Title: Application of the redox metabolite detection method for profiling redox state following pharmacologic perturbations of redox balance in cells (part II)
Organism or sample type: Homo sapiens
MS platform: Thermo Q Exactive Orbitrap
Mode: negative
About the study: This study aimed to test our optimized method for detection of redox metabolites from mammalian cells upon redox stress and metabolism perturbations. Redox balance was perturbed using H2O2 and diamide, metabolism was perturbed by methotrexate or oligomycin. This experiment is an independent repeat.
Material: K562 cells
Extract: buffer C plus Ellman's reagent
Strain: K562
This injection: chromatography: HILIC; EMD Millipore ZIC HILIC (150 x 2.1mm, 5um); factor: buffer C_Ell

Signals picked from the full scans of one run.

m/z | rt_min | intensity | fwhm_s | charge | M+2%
698.991 | 13.00 | 1.0e5 | 15 | - | -
129.056 | 13.00 | 9.5e4 | 254 | - | -
122.025 | 13.00 | 7.1e4 | 37 | - | -
185.155 | 13.00 | 6.3e4 | 348 | - | -
601.011 | 13.03 | 3.9e5 | 12 | 1 | 6
90.971 | 13.03 | 3.2e5 | 126 | - | -
209.031 | 13.03 | 2.4e5 | 31 | - | -
185.112 | 13.03 | 1.4e5 | 354 | - | -
115.040 | 13.03 | 1.2e5 | 240 | - | -
113.025 | 13.03 | 1.2e5 | 31 | - | -
212.003 | 13.03 | 1.2e5 | 31 | - | -
622.995 | 13.03 | 1.2e5 | 15 | 1 | -
641.934 | 13.03 | 1.1e5 | 17 | 1 | -
105.019 | 13.03 | 9.7e4 | 350 | - | -
134.047 | 13.03 | 9.6e4 | 78 | - | -
565.934 | 13.03 | 9.5e4 | 23 | - | -
543.951 | 13.07 | 7.0e5 | 22 | 1 | -
216.015 | 13.07 | 3.0e5 | 20 | - | -
78.959 | 13.07 | 2.9e5 | 9 | - | -
85.030 | 13.07 | 1.3e5 | 120 | - | -
81.046 | 13.07 | 1.2e5 | 186 | - | -
74.991 | 13.07 | 8.6e4 | 271 | - | -
561.492 | 13.07 | 8.3e4 | 11 | - | -
131.035 | 13.07 | 7.9e4 | 13 | - | -
172.025 | 13.07 | 7.3e4 | 15 | - | -
720.972 | 13.07 | 7.0e4 | 13 | - | -
663.925 | 13.07 | 6.0e4 | 16 | - | -
116.983 | 13.11 | 6.4e5 | 22 | - | -
442.018 | 13.11 | 2.1e5 | 23 | 1 | -
559.932 | 13.11 | 1.7e5 | 21 | 1 | -
386.034 | 13.11 | 1.6e5 | 13 | - | -
112.988 | 13.11 | 1.3e5 | 28 | - | -
171.103 | 13.11 | 1.2e5 | 350 | - | -
152.927 | 13.11 | 1.1e5 | 35 | - | -
235.171 | 13.11 | 8.8e4 | 152 | 1 | -
581.914 | 13.11 | 5.7e4 | 17 | - | -
161.009 | 13.11 | 5.6e4 | 100 | - | -
361.042 | 13.18 | 4.5e5 | 12 | 1 | -
453.067 | 13.18 | 3.7e5 | 12 | 1 | 2
226.030 | 13.18 | 1.9e5 | 12 | 2 | -
239.060 | 13.18 | 6.7e4 | 206 | - | -
187.098 | 13.18 | 6.1e4 | 146 | - | -
100.986 | 13.21 | 2.4e5 | 168 | - | -
349.042 | 13.21 | 1.1e5 | 18 | 1 | -
240.054 | 13.21 | 1.0e5 | 13 | - | -
475.050 | 13.21 | 8.1e4 | 14 | - | -
198.918 | 13.21 | 5.7e4 | 52 | - | -
122.968 | 13.25 | 1.4e5 | 59 | - | -
205.160 | 13.25 | 7.8e4 | 343 | - | -
94.981 | 13.29 | 9.5e5 | 57 | - | -
295.886 | 13.29 | 9.9e4 | 29 | - | -
297.883 | 13.29 | 9.2e4 | 11 | - | -
323.147 | 13.29 | 6.1e4 | 19 | 1 | -
189.004 | 13.32 | 6.0e5 | 13 | 1 | -
192.920 | 13.36 | 8.8e4 | 37 | - | -
222.915 | 13.36 | 7.8e4 | 26 | - | -
220.900 | 13.36 | 7.1e4 | 22 | - | -
156.949 | 13.36 | 7.0e4 | 50 | - | -
153.067 | 13.40 | 1.8e5 | 24 | - | -
158.944 | 13.40 | 1.4e5 | 35 | - | -
156.943 | 13.40 | 1.4e5 | 61 | - | -
118.952 | 13.40 | 1.2e5 | 59 | - | -
224.916 | 13.40 | 1.1e5 | 29 | - | -
216.929 | 13.47 | 2.0e5 | 63 | - | -
154.015 | 13.47 | 8.4e4 | 151 | - | -
135.030 | 13.51 | 2.6e5 | 144 | - | -
133.014 | 13.51 | 2.5e5 | 83 | - | -
313.186 | 13.51 | 1.6e5 | 13 | 1 | -
129.020 | 13.54 | 4.4e5 | 26 | - | -
265.057 | 13.54 | 2.6e5 | 19 | 1 | -
87.009 | 13.54 | 2.2e5 | 124 | - | -
78.959 | 13.54 | 2.1e5 | 44 | - | -
187.966 | 13.54 | 1.7e5 | 15 | - | -
287.039 | 13.54 | 8.3e4 | 17 | - | -
203.089 | 13.54 | 6.8e4 | 17 | - | -
385.017 | 13.54 | 6.2e4 | 23 | - | -
263.081 | 13.54 | 6.0e4 | 21 | - | -
143.976 | 13.54 | 5.6e4 | 15 | - | -
223.088 | 13.58 | 1.2e5 | 22 | - | -
185.091 | 13.58 | 9.9e4 | 20 | - | -
110.025 | 13.58 | 9.8e4 | 11 | - | -
219.067 | 13.58 | 7.7e4 | 22 | - | -
347.026 | 13.60 | 3.4e5 | 22 | - | -
462.005 | 13.62 | 1.3e5 | 14 | 1 | -
343.049 | 13.62 | 1.0e5 | 13 | - | -
122.033 | 13.62 | 8.0e4 | 76 | - | -
172.062 | 13.62 | 6.8e4 | 11 | - | -
483.986 | 13.62 | 6.0e4 | 15 | - | -
362.032 | 13.63 | 5.7e4 | 11 | - | -
240.052 | 13.65 | 5.4e5 | 11 | 1 | -
111.009 | 13.65 | 4.7e5 | 24 | 1 | -
229.959 | 13.65 | 2.2e5 | 27 | 1 | -
159.528 | 13.65 | 2.0e5 | 13 | - | -
216.052 | 13.65 | 1.8e5 | 15 | - | -
337.042 | 13.65 | 7.7e4 | 9 | - | -
386.009 | 13.65 | 6.5e4 | 13 | 1 | -
284.042 | 13.65 | 5.8e4 | 10 | - | -
342.045 | 13.67 | 7.8e5 | 12 | - | -
440.022 | 13.67 | 2.2e5 | 12 | 1 | -
364.027 | 13.67 | 2.0e5 | 13 | 1 | -
